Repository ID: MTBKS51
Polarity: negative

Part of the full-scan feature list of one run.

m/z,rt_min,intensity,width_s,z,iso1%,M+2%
351.124,3.62,4.1e1,3,-,-,-
1133.323,3.63,2.8e1,3,-,-,-
1135.341,3.64,9.1e0,5,-,-,-
103.924,3.64,1.5e1,3,-,-,-
1537.027,3.64,1.5e1,3,2,113,-
134.989,3.64,1.2e1,4,-,-,-
315.029,3.65,2.6e1,4,-,-,-
146.934,3.65,1.1e1,4,-,-,-
1223.430,3.66,1.1e1,5,-,-,-
118.994,3.67,8.1e0,6,-,-,-
160.891,3.67,4.1e0,4,-,-,-
683.249,3.68,5.2e1,4,-,-,-
844.132,3.68,6.1e0,5,-,-,-
325.095,3.68,5.1e0,4,-,-,-
164.907,3.68,4.1e0,4,-,-,-
151.929,3.69,4.1e0,3,-,-,-
455.105,3.70,5.4e1,5,-,-,-
112.987,3.71,8.1e0,3,-,-,-
190.048,3.72,1.8e1,3,-,-,-
909.294,3.72,1.3e1,6,-,-,-
554.010,3.72,7.2e0,4,-,-,-
1544.067,3.72,6.1e0,3,-,-,-
733.262,3.73,5.1e0,3,-,-,-
808.181,3.74,1.8e1,3,-,-,-
738.298,3.74,1.4e1,4,-,-,-
178.982,3.74,9.1e0,5,-,-,-
775.182,3.75,5.5e1,2,-,-,-
593.155,3.75,4.7e1,4,-,-,-
858.159,3.75,3.5e1,4,-,-,-
803.198,3.75,3.2e1,3,-,-,-
1187.245,3.75,2.2e1,3,-,-,-
836.125,3.75,2.2e1,4,-,-,-
766.152,3.75,1.1e1,3,-,-,-
753.168,3.75,7.1e0,4,-,-,-
367.099,3.75,6.1e0,3,-,-,-
623.208,3.75,4.1e0,4,-,-,-
784.145,3.75,3.5e1,8,-,-,-
1135.323,3.75,3.4e1,3,-,-,-
843.164,3.75,1.8e1,4,-,-,-
113.023,3.75,1.5e1,2,-,-,-
881.114,3.75,9.1e0,5,-,-,-
134.988,3.77,1.2e1,5,-,-,-
755.203,3.77,9.2e0,4,-,-,-
161.049,3.78,2.2e1,4,-,-,-
145.934,3.79,7.1e0,5,-,-,-
784.134,3.80,2.0e1,2,-,-,-
583.197,3.81,4.7e1,3,-,-,-
492.113,3.81,1.3e1,5,-,-,-
451.056,3.81,1.8e1,4,-,-,-
396.170,3.82,2.7e1,4,-,-,-
733.282,3.83,2.0e1,4,-,-,-
856.159,3.84,5.8e1,4,-,-,-
862.121,3.84,4.2e1,5,-,-,-
600.083,3.84,4.1e1,3,-,-,-
630.062,3.84,2.5e1,3,-,-,-
113.026,3.84,1.9e1,4,-,-,-
485.037,3.85,5.8e1,6,-,-,-
823.140,3.85,4.8e1,4,-,-,-
1182.299,3.85,4.5e1,3,-,-,-
812.301,3.85,3.9e1,2,-,-,-
820.166,3.85,3.0e1,3,-,-,-
857.308,3.85,2.5e1,7,-,-,-
208.044,3.85,2.3e1,3,-,-,-
920.120,3.85,2.2e1,3,-,-,-
897.119,3.85,2.0e1,3,-,-,-
183.018,3.85,1.8e1,5,-,-,-
115.923,3.85,1.3e1,10,-,-,-
858.117,3.85,1.2e1,3,-,-,-
515.067,3.86,3.0e1,5,-,-,-
509.985,3.86,2.6e1,5,-,-,-
536.015,3.86,3.5e1,3,-,-,-
646.964,3.87,3.1e1,4,-,-,-
206.973,3.87,1.1e1,7,-,-,-
477.193,3.88,5.6e1,4,-,-,-
700.221,3.89,4.6e1,2,-,-,-
940.273,3.89,1.1e1,4,-,-,-
365.048,3.90,2.3e1,2,-,-,-
335.092,3.90,2.2e1,2,-,-,-
162.985,3.92,1.2e1,2,-,-,-
433.208,3.92,5.0e1,4,-,-,-
993.084,3.93,5.0e1,3,-,-,-
771.199,3.93,4.1e1,4,-,-,-
1001.200,3.93,3.3e1,2,-,-,-
331.017,3.93,2.1e1,4,-,-,-
547.030,3.94,5.9e1,3,-,-,-
547.999,3.94,5.3e1,3,-,-,-
891.173,3.94,2.4e1,6,-,-,-
311.928,3.94,2.4e1,3,-,-,-
507.038,3.95,3.4e1,4,-,-,-
345.916,3.95,2.6e1,3,-,-,-
571.988,3.95,2.4e1,4,-,-,-
290.985,3.95,2.2e1,4,-,-,-
917.090,3.97,2.8e1,3,-,-,-
1088.216,3.97,3.2e1,2,-,-,-
1159.300,3.97,1.0e1,4,-,-,-
164.050,3.98,5.8e1,2,-,-,-
325.094,3.98,4.5e1,2,-,-,-
439.033,3.98,4.0e1,3,-,-,-
455.080,3.99,4.7e1,3,-,-,-
784.138,3.99,2.0e1,4,-,-,-
